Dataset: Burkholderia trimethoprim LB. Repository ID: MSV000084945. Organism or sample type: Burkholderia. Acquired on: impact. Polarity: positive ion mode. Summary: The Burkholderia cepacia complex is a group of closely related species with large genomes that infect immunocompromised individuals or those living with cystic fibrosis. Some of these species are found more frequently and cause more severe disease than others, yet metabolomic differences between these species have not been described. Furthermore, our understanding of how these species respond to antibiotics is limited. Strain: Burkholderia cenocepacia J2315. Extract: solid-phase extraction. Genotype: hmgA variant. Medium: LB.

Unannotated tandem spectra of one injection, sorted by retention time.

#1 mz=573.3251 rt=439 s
70.0652;33
86.0969;4
110.0716;20
116.0717;4
171.0775;14
183.1503;9
211.1450;4
215.1405;3
219.0807;16
223.1571;5
229.1558;100
230.1585;15
247.0764;9
251.1511;6
279.1454;5
344.1291;3
348.2050;8
392.2321;4
450.2908;8
450.7894;5
573.3245;49

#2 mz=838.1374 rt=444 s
70.0651;10
86.0973;4
209.0929;3
215.1399;3
226.1189;4
229.1560;8
230.1157;3
244.1301;4
245.1144;100
246.1181;11
296.1979;3
340.1626;5
342.1828;6
453.2466;6
455.2690;6
583.3248;10
638.3550;3
653.3633;8
654.3671;3
827.4308;7
828.4324;3
838.1373;60

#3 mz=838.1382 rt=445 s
70.0651;9
120.0819;3
229.1557;4
230.1147;3
244.1294;3
245.1140;100
246.1167;10
340.1635;6
342.1829;5
453.2493;6
455.2677;6
583.3253;11
584.3275;4
653.3638;10
827.4283;7
828.4341;3
838.1362;58

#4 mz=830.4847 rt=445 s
70.0649;6
86.0964;5
169.1344;4
197.1288;5
213.1603;5
226.1190;4
229.1557;10
230.1146;4
244.1294;7
245.1143;100
246.1176;10
310.2138;4
325.1887;8
342.1828;4
344.1843;4
355.1628;4
409.2832;5
424.2586;7
583.3250;7
827.4326;13
828.4391;11
830.4837;49

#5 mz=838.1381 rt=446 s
70.0649;9
101.0710;3
226.1201;4
229.1551;4
245.1138;100
246.1172;12
340.1634;6
342.1820;5
453.2466;5
455.2656;6
583.3258;10
584.3295;3
653.3623;9
654.3661;3
827.4344;7
828.4335;3
838.1354;55

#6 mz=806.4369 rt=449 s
70.0652;15
155.0808;3
183.1488;7
211.1467;4
213.0868;5
215.1391;6
229.1544;7
230.1141;100
231.1158;13
245.1158;7
337.2252;8
360.1930;7
365.2180;7
594.3237;7
611.3565;7
806.4319;46

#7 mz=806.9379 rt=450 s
70.0649;14
155.0822;4
183.1504;6
211.1438;3
213.0871;6
215.1400;3
229.1560;4
230.1136;100
231.1177;11
245.1145;8
337.2244;6
360.1940;6
365.2191;5
594.3259;6
611.3556;7
774.4194;3
806.9339;30

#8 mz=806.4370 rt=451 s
70.0649;18
133.0610;3
155.0815;5
183.1510;4
211.1442;5
213.0873;6
215.1392;4
229.1550;7
230.1138;100
231.1169;10
245.1155;8
302.1491;4
337.2243;8
360.1927;4
365.2180;9
594.3250;7
611.3568;8
612.3609;3
774.4210;4
806.4329;40

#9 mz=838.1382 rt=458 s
70.0650;7
101.0704;4
197.1284;3
226.1189;4
229.1546;5
230.1134;3
244.1286;5
245.1133;100
246.1159;12
296.1969;4
340.1629;7
342.1809;8
453.2456;8
455.2640;7
583.3239;9
638.3510;3
653.3619;13
654.3620;3
827.4293;6
828.4319;3
838.1332;59

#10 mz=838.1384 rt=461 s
70.0649;11
86.0968;4
101.0710;3
226.1183;4
227.1020;4
229.1547;10
230.1136;5
244.1287;4
245.1131;100
246.1164;12
296.1970;4
340.1619;5
342.1800;6
344.1819;7
453.2479;6
455.2650;6
472.2897;3
583.3252;11
584.3226;5
653.3616;10
654.3671;4
827.4276;7
835.4607;6
838.1347;67

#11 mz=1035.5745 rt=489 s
229.1542;7
245.1123;100
246.1154;14
308.1955;4
342.1803;4
344.1813;11
355.1579;3
356.1451;3
373.1717;6
409.2435;7
455.2639;5
537.3017;3
583.3213;17
584.3248;9
638.3472;9
827.4257;19
828.4290;10
848.4464;4
926.4943;4
930.0170;3
930.5192;4
1032.6080;11
1033.6049;6
1035.5660;100

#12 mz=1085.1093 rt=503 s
70.0652;3
227.1025;16
245.1126;4
308.1972;6
342.1831;3
344.1817;100
345.1855;19
409.2445;8
455.2669;5
472.2393;6
519.2922;5
537.3022;4
583.3260;14
584.3272;5
638.3519;9
848.4506;4
926.4980;15
927.5013;8
980.0563;3
1032.6088;8
1033.6140;4
1083.5504;11
1085.1044;82

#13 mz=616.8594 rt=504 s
70.0651;17
116.0705;4
120.0807;4
155.0809;4
183.1495;7
229.1544;100
230.1584;12
439.2915;5
530.2951;5
586.8389;17
587.3417;11

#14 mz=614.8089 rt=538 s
70.0649;8
116.0703;4
120.0815;5
176.0529;100
177.0557;12
178.0482;4
204.0482;43
205.0506;5
229.1541;7
245.1158;15
342.1822;5

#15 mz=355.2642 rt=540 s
70.0641;5
79.0540;5
91.0540;5
93.0694;9
95.0858;9
105.0694;9
107.0852;10
109.1013;5
116.0704;11
119.0849;16
133.1008;14
135.1155;6
145.1009;12
147.1154;9
159.1177;8
199.1476;6
213.1641;10
245.1542;6
338.2288;7
355.2624;100

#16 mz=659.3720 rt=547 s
70.0659;4
72.0437;3
76.0207;4
81.0703;3
90.0547;29
109.1011;4
112.0209;5
130.0495;4
162.0216;8
179.0484;8
187.0534;3
203.0476;6
215.0482;88
216.0504;9
217.0475;4
229.1553;4
233.0588;29
263.2378;3
287.0697;9
334.2734;5
352.2848;7
512.3149;4
530.3237;8
584.3354;5
659.3674;100

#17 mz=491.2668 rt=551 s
90.0542;11
229.1544;17
382.2954;21
390.2615;49
418.2571;100
434.2207;16
444.2346;9
460.2002;14
462.2442;19
472.2904;26

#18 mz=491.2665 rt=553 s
90.0545;15
382.2956;33
390.2609;55
418.2568;100
434.2219;23
444.2353;12
460.2024;27
462.2474;23
472.2904;40

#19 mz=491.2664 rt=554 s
90.0556;17
382.2952;36
390.2629;42
418.2572;100
434.2234;18
444.2357;11
460.1992;24
462.2471;15
472.2906;36

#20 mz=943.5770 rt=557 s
90.0549;9
337.2381;6
350.2692;10
382.2953;67
383.2986;16
408.2740;3
422.2543;4
454.2805;3
472.2904;100
473.2938;25
474.2968;4

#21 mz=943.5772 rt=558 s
90.0549;10
337.2379;7
350.2693;11
382.2954;68
383.2990;15
422.2541;4
454.2808;4
472.2907;100
473.2938;26
474.2965;4

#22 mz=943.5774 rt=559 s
90.0550;7
337.2376;6
350.2692;9
382.2954;62
383.2988;15
422.2539;4
454.2805;3
472.2906;100
473.2941;26
474.2968;4

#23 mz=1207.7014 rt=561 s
216.1343;5
268.1292;100
269.1322;12
270.1447;15
285.1566;7
320.1247;4
337.1507;35
338.1543;5
339.1659;5
736.4125;71
737.4158;28
738.4254;19
739.4309;5

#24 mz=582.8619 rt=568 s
376.2597;9
395.2332;100
395.7348;47
396.2361;13
404.2390;44
404.7403;23
405.2404;6
582.8582;67

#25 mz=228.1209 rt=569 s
140.0369;17
158.0487;31
174.0797;18
208.1084;43
217.1140;100

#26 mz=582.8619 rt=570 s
376.2599;8
395.2328;100
395.7349;47
396.2353;11
404.2389;46
404.7397;22
405.2412;7
582.8586;58

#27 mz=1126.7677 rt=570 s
376.2596;100
377.2627;21
751.5110;21
752.5139;10

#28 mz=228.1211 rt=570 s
140.0382;28
158.0489;19
208.1077;38
217.1136;100

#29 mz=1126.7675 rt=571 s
376.2595;100
377.2626;21
751.5114;21
752.5142;10

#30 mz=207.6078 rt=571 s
140.0387;15
158.0489;13
207.6067;100
